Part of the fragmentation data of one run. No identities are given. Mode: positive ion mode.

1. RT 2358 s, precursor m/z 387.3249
m/e       RA
173.124   12
201.077   100
202.061   6
219.139   8
369.378   14

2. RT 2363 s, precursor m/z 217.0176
m/e       RA
85.105    9
133.066   4
155.118   100
157.045   89
158.190   4
171.167   5
173.052   29
176.025   11
199.156   90
199.809   5

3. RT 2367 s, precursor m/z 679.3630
m/e       RA
307.189   26
381.413   37
503.448   33
547.641   35
579.545   26
623.658   26
644.242   33
660.702   30
661.508   100
662.622   85

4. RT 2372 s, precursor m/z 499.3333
m/e       RA
387.208   14
443.270   100
499.333   14

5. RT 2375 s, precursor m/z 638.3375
m/e       RA
111.116   4
125.859   4
152.974   4
344.264   4
393.087   11
394.089   6
525.181   8
526.181   27
581.236   9
582.245   100

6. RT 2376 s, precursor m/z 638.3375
m/e       RA
443.515   4
525.329   5
526.311   7
553.295   6
578.670   4
581.345   19
582.302   100
620.433   9
621.537   8

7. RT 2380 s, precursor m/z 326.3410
m/e       RA
88.045    14
175.137   11
249.230   9
250.981   100
267.054   8
280.347   16
284.320   41
290.259   13
308.301   97
309.062   15

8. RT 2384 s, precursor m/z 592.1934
m/e       RA
314.341   38
506.974   19
533.771   41
534.575   42
535.462   21
557.537   17
573.643   52
574.576   100
575.627   62
581.181   19

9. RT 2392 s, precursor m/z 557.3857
m/e       RA
388.320   12
499.505   27
500.883   14
501.544   22
512.610   13
513.332   14
538.796   27
539.533   100
540.554   64
549.113   19

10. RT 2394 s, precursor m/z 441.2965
m/e       RA
255.121   7
267.280   7
269.289   11
283.059   9
315.214   100
381.080   13
383.213   16
385.408   11
423.309   67
424.425   22

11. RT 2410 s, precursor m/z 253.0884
m/e       RA
95.047    5
137.105   8
169.101   5
193.039   26
195.156   28
196.202   6
197.097   9
211.060   50
217.214   9
235.204   100

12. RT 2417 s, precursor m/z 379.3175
m/e       RA
151.057   6
165.112   5
197.191   5
225.221   8
253.218   6
295.246   7
319.386   6
333.398   11
361.325   100
362.404   6

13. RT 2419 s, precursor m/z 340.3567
m/e       RA
81.097    6
111.103   5
248.277   9
250.279   7
266.233   16
268.314   42
284.282   51
285.293   23
286.284   100
296.310   18

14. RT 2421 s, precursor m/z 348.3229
m/e       RA
135.100   50
152.132   25
223.987   36
248.300   53
261.166   34
263.014   35
288.095   27
318.229   45
330.197   77
331.252   100

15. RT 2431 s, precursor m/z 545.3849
m/e       RA
369.400   11
461.122   12
486.595   9
487.495   14
500.571   12
509.473   18
510.360   16
526.533   18
527.477   100
528.547   23

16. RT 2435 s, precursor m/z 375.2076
m/e       RA
123.162   4
319.158   100
320.218   12
357.368   20
359.242   4

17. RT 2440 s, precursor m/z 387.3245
m/e       RA
173.070   8
201.100   100
202.243   3
217.245   8
219.188   10
243.201   6
369.405   14

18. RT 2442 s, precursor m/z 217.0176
m/e       RA
110.985   14
121.101   13
129.080   26
134.988   21
155.010   61
157.012   86
158.035   22
159.003   18
173.098   60
199.113   100

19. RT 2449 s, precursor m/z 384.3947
m/e       RA
310.375   11
323.356   14
366.379   100

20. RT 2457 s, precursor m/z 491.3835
m/e       RA
281.247   8
403.282   8
417.652   7
419.420   6
429.449   9
433.520   63
445.530   9
449.349   10
473.455   100
474.426   34

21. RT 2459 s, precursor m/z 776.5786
m/e       RA
183.957   100
184.809   3
577.559   14
591.708   27
614.641   10
691.753   4
717.556   5
758.581   35
776.579   7

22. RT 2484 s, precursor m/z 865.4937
m/e       RA
463.290   49
464.199   4
481.388   4
509.267   100
510.244   8
527.289   5
847.457   5

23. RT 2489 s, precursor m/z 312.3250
m/e       RA
111.124   20
234.206   24
239.229   31
252.196   18
254.216   18
257.244   40
277.234   18
284.313   26
294.330   100
295.279   78

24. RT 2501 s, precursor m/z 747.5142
m/e       RA
184.076   100
311.224   32
364.296   36
384.349   23
390.387   30
463.377   26
606.723   48
649.692   24
688.742   25
729.887   26

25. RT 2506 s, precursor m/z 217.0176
m/e       RA
129.146   8
133.106   16
149.055   11
155.079   100
157.076   88
159.045   11
161.022   11
173.134   79
175.946   31
199.114   83

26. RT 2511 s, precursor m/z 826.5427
m/e       RA
148.031   6
167.978   7
184.073   100
190.193   6
222.014   34
427.316   6
505.972   6
548.856   6
605.554   17
627.524   14

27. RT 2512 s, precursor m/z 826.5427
m/e       RA
222.003   17
314.340   10
605.616   10
627.610   100
641.697   11
725.600   36
767.668   24
783.762   12
792.654   32
808.691   76

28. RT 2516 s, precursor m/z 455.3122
m/e       RA
217.180   6
315.243   44
329.183   59
330.135   4
338.262   5
397.363   5
413.312   11
436.764   12
437.415   100
438.459   9

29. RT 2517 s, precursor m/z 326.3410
m/e       RA
130.100   20
149.077   17
207.119   17
251.019   100
266.162   20
267.010   25
280.317   29
284.283   24
308.316   88
309.295   70

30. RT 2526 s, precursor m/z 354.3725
m/e       RA
103.034   100
175.127   62
294.220   9
295.315   38
296.336   8
312.383   13
318.377   9
326.375   8
336.361   38
337.392   100

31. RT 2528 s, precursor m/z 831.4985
m/e       RA
264.943   3
282.962   100
549.523   30
571.534   29
589.525   6
772.684   4
813.730   4

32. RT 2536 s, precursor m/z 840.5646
m/e       RA
437.288   14
463.357   55
485.345   49
655.574   100
753.554   32
755.671   27
766.426   22
782.751   36
806.798   17
822.655   50

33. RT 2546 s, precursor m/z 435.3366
m/e       RA
127.064   52
128.087   31
141.087   47
142.152   39
276.194   46
277.153   63
290.132   53
291.158   41
377.381   57
417.422   100

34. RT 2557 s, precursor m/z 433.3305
m/e       RA
85.055    42
99.041    20
127.045   75
141.082   75
148.949   13
275.099   100
289.126   100
293.171   23
307.184   23
415.438   4

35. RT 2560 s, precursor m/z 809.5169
m/e       RA
182.091   5
184.073   100
185.076   10
211.139   4
279.857   5
339.160   5
498.108   4
590.318   6
591.326   7
769.816   5

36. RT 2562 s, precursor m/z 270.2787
m/e       RA
124.122   10
150.141   12
193.918   10
207.021   11
213.243   16
223.087   10
228.249   12
235.275   20
252.242   100
253.228   64

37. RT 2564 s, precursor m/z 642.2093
m/e       RA
223.272   31
328.400   16
355.128   67
371.158   100
445.246   47
593.307   76
607.470   31
623.727   20
624.555   21
625.556   30

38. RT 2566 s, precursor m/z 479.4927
m/e       RA
140.026   100
141.104   5
406.496   3
419.391   3
421.453   4
433.342   16
434.366   90
435.432   4
461.498   46
462.494   9

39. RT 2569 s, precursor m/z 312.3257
m/e       RA
84.021    23
189.964   21
252.157   28
253.263   38
257.203   47
276.253   29
277.141   32
294.336   92
295.267   100
312.327   78

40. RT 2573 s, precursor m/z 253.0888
m/e       RA
123.140   10
138.125   18
169.070   7
179.205   9
193.008   65
195.093   37
211.027   45
233.287   6
235.184   100
236.242   9

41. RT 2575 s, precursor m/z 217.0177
m/e       RA
115.080   6
141.063   7
151.083   6
154.983   84
157.052   78
157.933   7
160.994   33
173.096   57
175.078   70
199.151   100

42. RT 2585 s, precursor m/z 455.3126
m/e       RA
315.151   68
329.133   79
395.261   17
397.158   15
399.168   75
413.451   10
419.500   11
425.288   9
437.306   100
438.407   31

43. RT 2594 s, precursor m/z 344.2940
m/e       RA
95.009    12
177.057   21
241.290   17
254.313   100
257.176   19
308.228   11
323.287   15
326.232   69
327.241   95
329.380   37

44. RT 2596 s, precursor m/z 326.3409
m/e       RA
174.924   12
242.111   13
250.907   100
266.157   27
267.325   13
268.149   21
283.181   11
291.228   16
308.215   79
309.262   46

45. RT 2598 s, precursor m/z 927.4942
m/e       RA
286.946   100
663.569   11
671.450   6
842.638   10
867.555   3

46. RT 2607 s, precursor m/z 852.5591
m/e       RA
184.062   8
286.921   100
509.185   10
653.585   12
765.546   13
767.586   24
792.578   15
793.667   24
834.653   75
835.707   9

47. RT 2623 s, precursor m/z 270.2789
m/e       RA
124.998   9
151.052   8
168.214   11
181.230   9
197.188   11
217.195   28
235.243   11
252.287   92
253.259   100
254.183   16

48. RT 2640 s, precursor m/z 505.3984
m/e       RA
179.168   5
351.229   6
389.480   8
420.327   5
445.415   27
462.188   7
463.406   5
487.462   100
488.423   17
496.985   19

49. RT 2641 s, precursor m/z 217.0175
m/e       RA
82.983    27
115.104   10
128.995   17
155.056   49
157.174   100
158.039   11
159.935   9
173.043   87
175.108   31
199.143   44

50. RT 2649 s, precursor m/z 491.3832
m/e       RA
95.085    62
123.117   100
257.928   40
365.817   36
393.222   46
399.372   38
401.149   39

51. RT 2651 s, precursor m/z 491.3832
m/e       RA
137.142   6
193.199   9
263.230   5
431.494   13
433.426   18
455.430   5
456.532   7
473.532   100
474.530   13
482.916   11

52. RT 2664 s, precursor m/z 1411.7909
m/e       RA
550.266   8
552.336   4
696.292   22
738.682   7
884.796   5
900.803   25
1046.760  10
1249.927  13
1265.840  100
1266.838  26

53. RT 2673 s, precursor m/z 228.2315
m/e       RA
128.072   100
166.998   24
169.117   22
170.063   38
178.107   39
182.123   24
192.213   33
193.077   62
210.152   63
211.181   44

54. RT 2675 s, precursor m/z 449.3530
m/e       RA
85.072    34
98.994    18
141.027   80
142.038   41
290.087   43
291.202   38
307.192   21
308.213   68
309.185   100
431.478   47

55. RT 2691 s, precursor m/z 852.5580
m/e       RA
111.136   5
178.996   5
184.073   100
184.123   5
206.975   5
293.057   5
503.169   5
673.977   5
742.952   6
765.447   18

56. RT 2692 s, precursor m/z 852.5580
m/e       RA
183.929   35
653.686   67
667.662   22
765.575   86
767.602   48
792.690   21
793.642   30
809.497   21
818.572   19
834.663   100

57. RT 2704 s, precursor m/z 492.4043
m/e       RA
447.519   10
448.398   100
475.500   12
476.451   4

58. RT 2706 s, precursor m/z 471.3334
m/e       RA
171.005   3
172.009   1
189.015   1
329.172   12
330.175   24
331.178   6
471.334   100

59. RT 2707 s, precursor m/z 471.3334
m/e       RA
270.290   10
271.220   12
329.253   46
330.223   100
331.207   21
396.446   7
413.439   7
415.449   12
453.360   55
454.443   9

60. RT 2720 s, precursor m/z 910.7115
m/e       RA
283.019   100
284.022   26
285.023   45
411.335   5
626.507   6
627.514   6
628.532   13
648.417   6
648.509   5
650.518   10

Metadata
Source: Homo sapiens
Instrument: LTQ Orbitrap Velos
Study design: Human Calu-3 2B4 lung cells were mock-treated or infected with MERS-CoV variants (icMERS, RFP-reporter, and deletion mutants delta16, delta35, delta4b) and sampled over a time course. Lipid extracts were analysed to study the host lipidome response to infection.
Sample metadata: treatment: mock infection; method: lipidomics, positive mode; time: 18 hours; material: Calu-3 2B4 cells
Title: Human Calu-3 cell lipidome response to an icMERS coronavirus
